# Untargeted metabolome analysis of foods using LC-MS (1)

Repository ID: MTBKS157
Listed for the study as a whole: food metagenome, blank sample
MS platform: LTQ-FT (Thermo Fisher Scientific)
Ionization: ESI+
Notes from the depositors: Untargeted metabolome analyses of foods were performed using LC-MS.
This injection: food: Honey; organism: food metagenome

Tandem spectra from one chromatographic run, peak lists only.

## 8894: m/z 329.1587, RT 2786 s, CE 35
311.1225(100), 184.9237(36), 166.9689(33), 293.0837(12), 252.8561(7), 126.9772(7), 120.8530(4), 139.0998(4), 312.0285(4), 283.3162(3)

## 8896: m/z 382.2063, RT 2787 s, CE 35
347.1966(100), 364.9435(54), 364.2461(16), 311.3434(16), 363.4458(12), 333.2983(4), 336.2412(3), 310.7055(3), 292.0379(3), 256.9925(3)

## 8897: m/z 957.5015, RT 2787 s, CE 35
908.7885(100), 939.4036(83), 914.7104(64), 794.7200(33), 941.4352(24), 937.0518(24), 867.1668(21), 915.9944(21), 777.5414(20), 883.0733(20)

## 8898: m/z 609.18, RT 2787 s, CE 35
463.1603(100), 301.1816(15), 591.3763(4), 590.3342(3), 446.3667(3)

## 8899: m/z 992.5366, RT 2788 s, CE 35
974.5054(100), 944.2637(94), 687.0624(50), 781.9771(47), 401.0492(41), 364.8954(35), 842.5099(31), 954.6270(29), 524.5382(29), 965.4993(27)

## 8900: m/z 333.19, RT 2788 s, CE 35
315.1255(100), 171.1070(37), 188.8849(28), 297.1850(18), 305.2145(11), 261.1694(10), 127.0250(10), 135.1542(9), 316.0538(7), 278.9669(7)

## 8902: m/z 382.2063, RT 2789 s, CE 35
347.1854(100), 364.9965(41), 364.1977(13), 292.1415(10), 311.1692(7), 363.2783(4), 373.0106(3)

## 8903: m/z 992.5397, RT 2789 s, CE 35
953.5479(100), 592.5725(87), 740.6415(76), 863.2532(52), 938.8252(27), 780.3135(27)

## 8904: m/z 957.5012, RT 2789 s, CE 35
897.0323(100), 937.3123(97), 598.3469(78), 938.8016(77), 904.9553(58), 795.4911(57), 883.4205(40), 731.3227(33), 921.3735(22), 837.4570(19)

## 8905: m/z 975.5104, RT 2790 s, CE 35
913.6290(100), 939.3621(84), 884.8405(81), 903.8038(56), 632.8978(51), 947.2112(33), 796.4278(28), 725.2984(26), 768.4114(23), 556.1038(23)

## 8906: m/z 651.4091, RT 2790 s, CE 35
633.0479(100), 633.9730(35), 531.1783(27), 615.0987(25), 611.5511(24), 615.8456(24), 567.3849(21), 591.0490(18), 386.9647(17), 634.6757(16)

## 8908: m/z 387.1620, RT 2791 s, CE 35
327.2511(100), 369.1893(74), 225.1974(57), 297.1384(32), 192.0875(10), 267.2513(8), 328.2399(6), 282.1690(5), 351.1165(5), 283.2015(4)

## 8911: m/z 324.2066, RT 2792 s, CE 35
268.1515(100), 211.9403(3), 306.0634(2), 307.2325(2)

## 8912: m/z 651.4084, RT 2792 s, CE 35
615.1463(100), 633.3271(66), 591.3019(36), 634.2692(32), 490.4503(28), 567.5981(26), 607.4063(23), 560.9684(22), 561.6219(22), 569.0809(20)

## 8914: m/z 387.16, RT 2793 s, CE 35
369.2016(100), 327.2214(92), 225.1388(87), 297.1348(37), 192.0948(16), 328.1807(9), 351.1720(9), 282.2074(6), 267.1999(6), 185.0218(4)

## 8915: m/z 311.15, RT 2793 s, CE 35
293.1579(100), 279.2621(14), 275.1728(13), 247.0279(10), 184.9315(9), 265.2079(7), 296.2014(6), 162.9446(4), 219.1913(4), 283.2318(4)

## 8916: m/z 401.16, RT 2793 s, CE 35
383.2232(100), 357.1891(26), 371.2594(20), 340.2323(19), 311.2225(14), 352.9959(14), 391.7226(14), 365.3343(12), 221.2666(11), 339.2040(10)

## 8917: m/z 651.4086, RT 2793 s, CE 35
633.2305(100), 607.5017(39), 616.6208(24), 633.8690(24), 608.3511(16), 336.7020(13), 471.0485(13), 489.3442(11), 551.4578(11), 331.1255(11)

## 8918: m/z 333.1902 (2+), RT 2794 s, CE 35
315.1148(100), 171.0049(52), 297.2329(32), 287.2361(28), 305.2363(17), 289.1230(15), 152.9523(13), 243.0617(13), 316.1497(12), 126.9358(12)

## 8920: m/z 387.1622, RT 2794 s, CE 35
369.1703(100), 225.1190(79), 327.1849(79), 297.1593(20), 191.9968(10), 328.2880(8), 282.1890(6), 283.2812(5), 351.3190(4), 267.1676(3)

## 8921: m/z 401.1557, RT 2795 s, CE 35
383.2492(100), 353.1635(30), 386.1436(20), 356.0811(17), 382.2903(16), 355.1754(15), 275.0526(12), 357.2724(12), 340.9567(11), 391.8576(11)

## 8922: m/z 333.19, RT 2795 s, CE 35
315.1184(100), 171.0775(44), 297.1249(35), 188.9074(21), 153.0035(16), 324.2347(16), 287.1076(14), 289.1510(13), 316.1235(12), 261.2501(9)

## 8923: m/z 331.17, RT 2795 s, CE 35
313.1177(100), 168.9628(62), 287.1958(26), 151.0830(15), 186.9841(11), 285.1842(9), 277.1669(8), 122.9168(8), 295.1890(6), 301.2628(6)

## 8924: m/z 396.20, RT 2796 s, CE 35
378.3016(100), 347.2141(83), 374.0127(39), 361.2035(31), 386.6607(22), 379.1576(19), 306.1888(19), 203.1323(18), 216.1700(16), 335.7159(16)

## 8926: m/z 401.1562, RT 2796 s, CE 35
383.2033(100), 353.2346(30), 221.1500(24), 355.1119(20), 243.1052(19), 357.3048(18), 379.2684(16), 340.2574(16), 392.8231(14), 236.2175(12)

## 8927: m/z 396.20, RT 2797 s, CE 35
360.6616(100), 347.0827(86), 379.0601(80), 377.7305(66), 378.4006(45), 188.0548(28), 318.0829(23), 137.1557(23), 279.1472(22), 300.3305(19)

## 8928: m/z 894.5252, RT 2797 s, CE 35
609.4796(100), 591.4112(87), 583.4205(28), 573.1360(22), 876.5847(16), 581.3326(11), 460.2855(7), 563.3676(7), 547.4527(5), 573.7360(5)

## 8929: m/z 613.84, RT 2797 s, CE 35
596.3834(100), 595.4699(88), 533.2532(41), 468.5499(35), 411.3645(34), 577.9841(21), 524.3339(15), 487.0646(14), 470.2504(14), 342.2791(14)

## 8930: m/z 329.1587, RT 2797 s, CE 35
313.1218(100), 168.9572(50), 287.0473(17), 151.0349(13), 264.8243(8), 285.1749(8), 186.9083(6), 295.1400(6), 123.0246(6), 276.9552(5)

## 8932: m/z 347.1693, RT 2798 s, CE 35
185.0730(100), 329.1292(99), 293.0698(98), 202.9285(96), 311.1479(43), 126.8306(18), 273.9895(17), 330.0258(8), 300.9900(7), 275.2921(6)

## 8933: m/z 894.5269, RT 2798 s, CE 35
609.4147(100), 565.3929(98), 591.3776(67), 573.3145(46), 876.5267(29), 478.4412(22), 539.2648(17), 581.3669(7)

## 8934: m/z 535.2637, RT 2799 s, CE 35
517.2906(100), 499.2842(24), 373.2307(22), 481.2886(9), 518.4238(5), 462.5341(3), 415.3326(2)

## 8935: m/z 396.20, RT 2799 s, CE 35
378.2319(100), 347.1902(43), 361.1300(34), 329.2076(27), 379.2880(21), 306.2441(20), 234.1636(18), 311.3178(15), 197.9167(14), 368.2352(14)

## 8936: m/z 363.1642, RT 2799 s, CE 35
329.2830(100), 346.1464(56), 153.0984(50), 347.0030(24), 311.2187(14), 274.1800(10), 355.2541(10), 250.1220(4), 184.9341(4), 294.2919(4)

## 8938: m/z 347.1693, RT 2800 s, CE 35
329.1138(100), 185.0945(96), 293.1853(91), 202.9460(90), 311.1039(61), 126.9193(16), 274.1429(14), 330.2083(8), 280.8323(8), 270.1031(4)

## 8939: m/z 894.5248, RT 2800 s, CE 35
609.3132(100), 591.3258(78), 583.4169(33), 573.1922(30), 460.2328(16), 876.1775(15), 581.4236(14), 563.4755(10), 547.4145(9), 843.8110(9)

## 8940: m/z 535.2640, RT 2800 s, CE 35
517.2602(100), 499.3304(29), 373.3535(21), 481.3547(16), 462.3723(5), 445.3702(3), 500.6098(3), 463.5155(2), 390.3791(2), 398.1487(2)

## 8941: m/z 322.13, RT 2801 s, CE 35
250.1197(100), 286.0437(13), 304.0560(8)

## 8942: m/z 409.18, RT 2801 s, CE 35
391.1361(100), 247.0098(35), 265.0063(19), 379.2577(19), 373.2019(12), 205.1120(12), 363.1743(11), 319.0874(8), 219.1520(8), 349.1129(7)

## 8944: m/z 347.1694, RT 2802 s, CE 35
329.1786(100), 184.9698(90), 203.0042(83), 292.9990(73), 311.1082(56), 127.0742(22), 280.8250(10), 330.2046(6), 274.1974(5), 301.2829(5)

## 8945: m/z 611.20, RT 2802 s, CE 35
449.1486(100), 593.2785(56), 592.3268(45), 447.1260(26), 490.8699(26), 575.0525(25), 599.0973(22), 464.4268(21), 431.3146(21), 575.8240(16)

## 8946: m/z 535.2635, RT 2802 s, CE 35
517.3110(100), 499.2831(29), 373.3177(26), 481.3409(17), 415.2233(9), 462.4366(5), 500.2427(4), 463.3238(3), 518.4010(2), 471.4798(2)

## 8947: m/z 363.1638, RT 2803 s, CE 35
329.1142(100), 346.2080(75), 153.0146(47), 347.1994(16), 315.2259(10), 166.8932(8), 332.1956(5), 185.9718(5), 311.1179(5), 355.8460(5)

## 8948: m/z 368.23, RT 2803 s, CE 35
351.2916(100), 188.8858(87), 349.9175(26), 278.1342(21), 358.9932(20), 333.1782(15), 340.3537(13), 207.2479(12), 322.2585(11), 170.9209(11)

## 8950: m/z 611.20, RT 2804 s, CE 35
593.1680(100), 449.2013(61), 413.0497(50), 447.2483(45), 465.1896(34), 473.1740(34), 557.3411(28), 594.4700(23), 489.0342(22), 303.0367(22)

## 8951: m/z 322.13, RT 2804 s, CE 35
250.1152(100), 286.0917(12), 304.1127(9), 305.2391(2)

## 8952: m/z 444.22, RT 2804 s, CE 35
409.1102(100), 426.2539(83), 427.1773(57), 425.3658(39), 329.2227(20), 398.2411(19), 353.2137(16), 403.2803(15), 408.3943(12), 370.7469(11)

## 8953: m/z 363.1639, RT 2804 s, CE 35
152.9992(100), 346.1905(86), 329.1222(77), 347.1685(49), 355.2057(46), 275.3138(25), 333.0787(23), 305.1060(18), 227.2613(16), 202.9050(14)

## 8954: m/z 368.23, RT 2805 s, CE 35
350.7766(100), 188.8727(35), 332.7809(8), 309.2747(8), 207.0635(6), 343.3964(5), 323.0307(4), 138.9630(4), 340.3187(3), 281.1757(3)

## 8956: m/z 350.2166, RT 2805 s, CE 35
332.2410(100), 283.0504(36), 333.0949(27), 304.1814(25), 170.8304(19), 301.0118(19), 314.2751(15), 322.1017(13), 157.1985(11), 305.9570(10)

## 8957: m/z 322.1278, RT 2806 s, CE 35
250.0714(100), 286.1327(13), 304.0971(8)

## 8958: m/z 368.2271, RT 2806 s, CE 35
351.0239(100), 350.1837(90), 189.0121(69), 207.0466(19), 340.3457(13), 359.1716(8), 333.1974(8), 349.1631(7), 279.1394(7), 272.7726(6)

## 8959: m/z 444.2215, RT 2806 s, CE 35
426.9127(100), 426.1999(59), 409.0344(55), 329.3208(24), 402.9548(23), 390.7490(17), 384.1206(14), 385.3248(11), 328.3281(9), 356.2691(9)

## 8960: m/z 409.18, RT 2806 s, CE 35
391.1909(100), 247.0463(48), 265.2155(16), 373.1709(16), 318.9625(11), 205.0813(10), 203.0261(10), 219.1220(9), 365.3893(9), 390.1498(8)

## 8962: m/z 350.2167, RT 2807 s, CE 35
332.3112(100), 282.9701(27), 333.2183(18), 304.2303(11), 314.2188(11), 300.9713(9), 315.2372(8), 297.0791(7), 153.1218(7), 286.1602(6)

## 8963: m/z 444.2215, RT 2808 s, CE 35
426.2799(100), 409.2490(83), 427.0378(59), 408.4915(36), 329.2453(21), 390.8237(15), 403.2251(13), 384.2260(10), 399.4711(6), 391.4837(6)

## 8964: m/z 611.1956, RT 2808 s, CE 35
594.4355(100), 576.2542(74), 593.6218(69), 449.8790(58), 364.3679(57), 568.2089(39), 582.1310(32), 558.1595(32), 510.5292(29), 466.2832(27)

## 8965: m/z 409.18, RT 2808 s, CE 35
391.3116(100), 247.0431(76), 373.1024(29), 204.9421(22), 345.2415(19), 265.3000(19), 379.3796(16), 368.0688(15), 389.3764(12), 377.6528(10)

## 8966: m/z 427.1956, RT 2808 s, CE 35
409.2585(100), 408.2614(22), 391.2300(13), 339.3783(12), 386.3072(7), 381.1086(7), 305.8029(6), 382.1629(6), 354.7519(6), 389.2744(6)

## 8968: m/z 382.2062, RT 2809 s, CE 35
347.1015(100), 364.3093(4), 311.1446(2)

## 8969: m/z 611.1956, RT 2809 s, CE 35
593.3538(100), 594.3583(92), 449.3419(78), 530.9039(63), 404.2474(54), 566.1316(53), 521.6320(52), 532.5212(46), 576.1054(45), 188.2364(43)

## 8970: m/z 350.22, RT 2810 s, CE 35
332.0666(100), 283.0306(80), 332.7511(77), 170.1522(25), 304.3315(25), 333.3884(18), 157.0959(17), 301.1475(13), 285.8530(13), 123.0074(11)

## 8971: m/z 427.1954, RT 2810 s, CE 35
409.2673(100), 408.3380(67), 391.0613(44), 337.1845(20), 367.0692(19), 306.8423(18), 410.4640(14), 295.1604(14), 381.2357(13), 386.2865(12)

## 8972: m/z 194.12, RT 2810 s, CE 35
120.9026(100), 151.9829(41)

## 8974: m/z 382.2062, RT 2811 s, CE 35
347.1201(100), 364.2771(3)

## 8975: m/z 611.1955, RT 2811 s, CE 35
576.4454(100), 448.3190(83), 474.3741(72), 593.5382(65), 530.8731(54), 421.0877(43), 406.1743(43), 389.3278(29), 450.1503(26), 595.5419(26)

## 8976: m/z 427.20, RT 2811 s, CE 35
409.2936(100), 408.4806(24), 355.1691(22), 325.2748(18), 366.8031(18), 390.8275(18), 410.3846(14), 391.7711(12), 367.4273(10), 307.1276(10)

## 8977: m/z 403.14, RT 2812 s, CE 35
329.1639(100), 299.0598(94), 394.3127(89), 372.0585(72), 385.3391(66), 367.1653(56), 341.0042(44), 268.9608(44), 330.1914(38), 270.9290(36)

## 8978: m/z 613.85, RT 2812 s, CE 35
595.2335(100), 452.2850(93), 232.1049(84), 432.1137(55), 447.3217(55), 593.3529(51), 451.2774(45), 279.8900(39), 596.3203(37), 553.2326(32)

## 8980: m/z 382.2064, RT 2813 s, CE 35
347.1594(100), 364.2292(6)

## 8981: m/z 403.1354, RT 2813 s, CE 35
385.2968(100), 384.1789(28), 283.1443(24), 313.1180(19), 342.8600(17), 367.1322(14), 356.3690(12), 311.2036(11), 329.0007(9), 366.3470(9)

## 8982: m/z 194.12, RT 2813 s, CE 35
120.9162(100), 151.9819(42), 138.0737(2)

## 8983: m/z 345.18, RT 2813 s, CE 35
328.1700(100), 272.2514(7), 327.0544(6), 299.2871(3)

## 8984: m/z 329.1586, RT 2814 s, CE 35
311.1403(100), 166.8742(57), 184.9890(31), 293.1527(26), 126.9744(10), 144.9857(7), 252.7972(7), 149.0114(6), 109.0131(6), 257.1132(5)

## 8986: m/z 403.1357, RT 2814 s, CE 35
385.2282(100), 384.3721(58), 313.1633(39), 241.0943(35), 394.2124(21), 297.2338(20), 329.0853(20), 342.9469(15), 368.0797(13), 298.2032(12)

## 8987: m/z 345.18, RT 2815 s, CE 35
328.3069(100), 272.1984(8)

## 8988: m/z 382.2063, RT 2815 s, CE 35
348.1224(100), 365.2102(35), 347.1432(6), 337.2170(5), 279.0199(4), 366.1701(3), 323.2336(3), 221.0587(2), 339.2704(2)

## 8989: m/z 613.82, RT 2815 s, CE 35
595.2505(100), 596.1114(38), 451.2942(36), 560.3939(31), 303.2549(28), 470.4617(26), 232.1172(22), 491.4116(21), 482.0707(20), 397.0866(19)

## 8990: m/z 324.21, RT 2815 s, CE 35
268.1459(100)

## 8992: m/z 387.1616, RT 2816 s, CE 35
297.2437(100), 369.3211(35), 267.2502(21), 327.1669(18), 328.2580(11), 298.2534(9), 192.0697(8), 282.3001(7), 194.2372(6), 225.0269(4)

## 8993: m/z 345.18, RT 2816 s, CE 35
328.2061(100), 272.2799(7), 299.2406(5), 327.1731(3)

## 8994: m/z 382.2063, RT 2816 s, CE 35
348.1234(100), 365.2865(25), 292.8242(5), 323.2109(3), 337.3792(3)

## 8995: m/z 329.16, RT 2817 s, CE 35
311.1353(100), 167.0240(46), 184.9566(31), 293.2687(28), 262.9793(12), 149.1098(8), 253.0631(8), 126.9675(7), 106.9901(6), 299.2417(5)

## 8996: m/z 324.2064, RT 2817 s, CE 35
268.1213(100)

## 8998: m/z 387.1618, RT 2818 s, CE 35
297.2135(100), 369.2889(35), 327.0712(17), 225.1549(9), 267.1089(9), 341.3325(8), 192.1179(5), 282.2192(4), 357.3111(3), 193.9457(2)

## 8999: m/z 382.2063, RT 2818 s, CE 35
348.1614(100), 365.1535(29), 339.2546(9), 341.2227(4), 366.2896(4), 337.7648(3), 325.3083(3), 295.1658(2)

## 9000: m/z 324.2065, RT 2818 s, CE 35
268.1900(100), 212.1234(2)

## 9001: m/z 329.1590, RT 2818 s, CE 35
311.1700(100), 166.8940(34), 293.1751(24), 184.9983(23), 275.1297(9), 257.1303(7), 251.0097(6), 312.2364(5), 283.2322(5), 253.0026(5)

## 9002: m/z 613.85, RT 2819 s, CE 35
595.3652(100), 596.3321(95), 395.3409(46), 452.2053(38), 553.3580(32), 259.1665(25), 586.2476(25), 578.5605(24), 532.2368(22), 554.4834(21)

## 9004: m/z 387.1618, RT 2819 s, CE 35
297.2309(100), 369.1759(34), 327.1177(14), 341.2637(11), 357.3548(11), 225.1684(8), 267.2501(8), 351.2708(4), 323.1931(3), 191.8766(3)

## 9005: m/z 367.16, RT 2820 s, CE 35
350.2760(100), 217.1195(68), 163.0574(48), 349.0859(35), 204.9748(14), 130.9304(13), 323.2838(12), 144.1513(9), 306.7607(5), 201.9726(4)

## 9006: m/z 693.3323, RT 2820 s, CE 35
675.3698(100), 513.2749(28), 657.4778(24), 592.4788(20), 575.9545(20), 647.1854(19), 629.6950(18), 666.5150(18), 387.0690(15), 440.4033(15)

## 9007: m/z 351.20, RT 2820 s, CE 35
333.1254(100), 334.1494(71), 188.9545(43), 307.2199(38), 171.1822(29), 297.0504(23), 255.8704(19), 315.2605(19), 283.2918(13), 291.1078(7)

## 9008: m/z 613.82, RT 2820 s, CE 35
596.2243(100), 595.1075(94), 541.6125(39), 472.3682(38), 452.2571(33), 411.1099(31), 450.1699(30), 451.2890(24), 579.8220(20), 487.2657(20)

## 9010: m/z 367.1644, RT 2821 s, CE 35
350.2816(100), 217.1324(67), 163.0488(32), 349.2367(20), 204.9810(9), 131.0108(8), 143.8502(8), 323.2635(7), 306.3474(5), 202.0967(4)

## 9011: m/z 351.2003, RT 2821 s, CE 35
333.2153(100), 188.9801(65), 156.1576(30), 171.0753(28), 287.1526(23), 334.1553(23), 305.1995(22), 342.2018(18), 303.1913(17), 211.2444(13)

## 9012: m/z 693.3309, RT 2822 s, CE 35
675.4750(100), 347.1849(79), 510.8965(64), 483.2425(40), 311.0324(31), 531.5718(30), 545.3862(28), 609.4004(27), 657.7092(19), 401.3483(17)

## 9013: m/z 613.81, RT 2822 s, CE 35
450.6538(100), 596.2587(80), 578.4843(56), 427.3096(41), 570.3632(40), 538.0194(29), 533.5013(28), 447.3155(27), 534.2909(25), 597.6988(24)

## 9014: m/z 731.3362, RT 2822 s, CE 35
367.2119(100), 569.3986(88), 713.4263(38), 712.2460(30), 389.1163(23), 463.3137(21), 371.0065(20), 439.2371(20), 568.4413(18), 346.2488(16)

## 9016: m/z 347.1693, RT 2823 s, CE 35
185.0414(100), 311.1206(99), 280.8459(96), 329.2218(96), 293.1371(81), 202.9695(80), 126.8886(50), 263.0684(11), 330.2344(6), 319.1442(3)

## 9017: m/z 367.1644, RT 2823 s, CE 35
350.2909(100), 217.0928(98), 163.0001(52), 349.1381(15), 130.9393(15), 204.9482(12), 323.1911(12), 143.9312(10), 306.2503(8), 324.0376(5)

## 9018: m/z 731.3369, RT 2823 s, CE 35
367.2453(100), 624.0924(47), 698.7221(26), 603.9141(24), 552.2112(17), 509.0060(16), 610.1339(15), 548.9274(14), 671.2905(13), 441.4122(8)

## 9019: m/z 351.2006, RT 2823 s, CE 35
333.1762(100), 188.9171(46), 334.0520(30), 315.2713(25), 305.2135(20), 307.3703(11), 170.9266(11), 306.3339(9), 291.2406(8), 342.2097(8)

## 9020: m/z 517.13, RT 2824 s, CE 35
499.0775(100), 355.1746(15), 472.6903(14), 397.3748(12), 444.1786(11), 486.2877(8), 453.5245(8), 454.1487(7), 430.1697(6), 337.1487(5)

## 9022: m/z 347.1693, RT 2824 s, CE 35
329.1675(100), 311.0461(81), 202.9784(79), 280.7637(79), 185.0047(70), 293.1442(55), 127.0355(47), 263.0187(10), 330.1507(4), 247.2301(3)

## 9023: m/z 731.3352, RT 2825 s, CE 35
367.2720(100), 713.2489(74), 569.2767(22), 664.8232(20), 504.6918(20), 624.9821(13), 555.6139(13), 350.0907(11), 531.3550(10), 629.0552(10)

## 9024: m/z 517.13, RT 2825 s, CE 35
498.3819(100), 499.3162(93), 507.8967(52), 403.4876(50), 375.2272(42), 398.1580(34), 408.7182(25), 337.2562(24), 449.3265(23), 407.8433(23)

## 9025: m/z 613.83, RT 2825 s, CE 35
596.3229(100), 452.1090(47), 595.0905(37), 434.3122(23), 395.3312(21), 450.2014(20), 569.4628(18), 551.3848(15), 544.2552(15), 577.2670(14)

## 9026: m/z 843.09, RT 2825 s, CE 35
824.5201(100), 832.8547(95), 523.8846(78), 680.3591(73), 328.7686(67), 825.2868(50), 725.2686(38), 521.3082(29), 690.3818(29), 403.1235(28)

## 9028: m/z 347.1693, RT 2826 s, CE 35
329.1342(100), 202.9324(76), 280.7972(62), 185.0537(60), 311.1270(60), 293.1281(53), 126.8769(36), 262.9510(13), 275.2044(4), 330.0732(4)

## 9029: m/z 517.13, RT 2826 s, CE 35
499.3281(100), 384.4386(26), 408.3544(21), 371.1275(20), 456.8727(18), 480.9321(16), 494.8433(15), 436.3098(14), 274.7273(11), 427.5035(9)

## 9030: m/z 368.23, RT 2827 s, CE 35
351.2647(100), 218.1540(38), 163.0331(29), 216.9859(25), 350.1588(24), 309.1827(21), 163.8794(18), 207.1799(15), 130.9563(11), 205.0509(7)

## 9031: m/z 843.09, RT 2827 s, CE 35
825.5153(100), 743.9280(38), 794.2881(35), 824.6960(23), 580.2415(10), 826.5161(7)

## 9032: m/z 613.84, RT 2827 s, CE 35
604.2972(100), 595.2739(55), 478.1252(44), 596.1642(43), 395.1721(36), 560.3546(34), 552.7567(33), 541.2098(22), 577.4891(20), 452.3755(20)

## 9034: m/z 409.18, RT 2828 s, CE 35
391.2075(100), 389.1100(28), 319.1257(28), 262.2675(22), 351.0492(17), 311.2932(15), 362.3462(13), 265.1284(13), 317.0850(13), 219.0806(12)

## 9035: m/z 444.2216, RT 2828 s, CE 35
370.2485(100), 398.3264(88), 426.2406(67), 409.0723(40), 416.4668(35), 399.4466(26), 354.3001(19), 407.8620(19), 403.4604(16), 290.2672(15)

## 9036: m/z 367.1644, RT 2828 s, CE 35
351.1303(100), 207.1411(42), 309.2217(34), 333.2929(9), 279.1838(8), 352.2990(8), 218.1093(6), 325.1496(3), 327.2740(3), 359.6718(3)

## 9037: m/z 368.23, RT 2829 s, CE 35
351.3300(100), 218.0639(41), 217.1016(26), 309.2359(20), 189.0072(17), 162.9650(16), 331.9497(16), 163.9214(16), 279.0580(12), 307.1890(10)
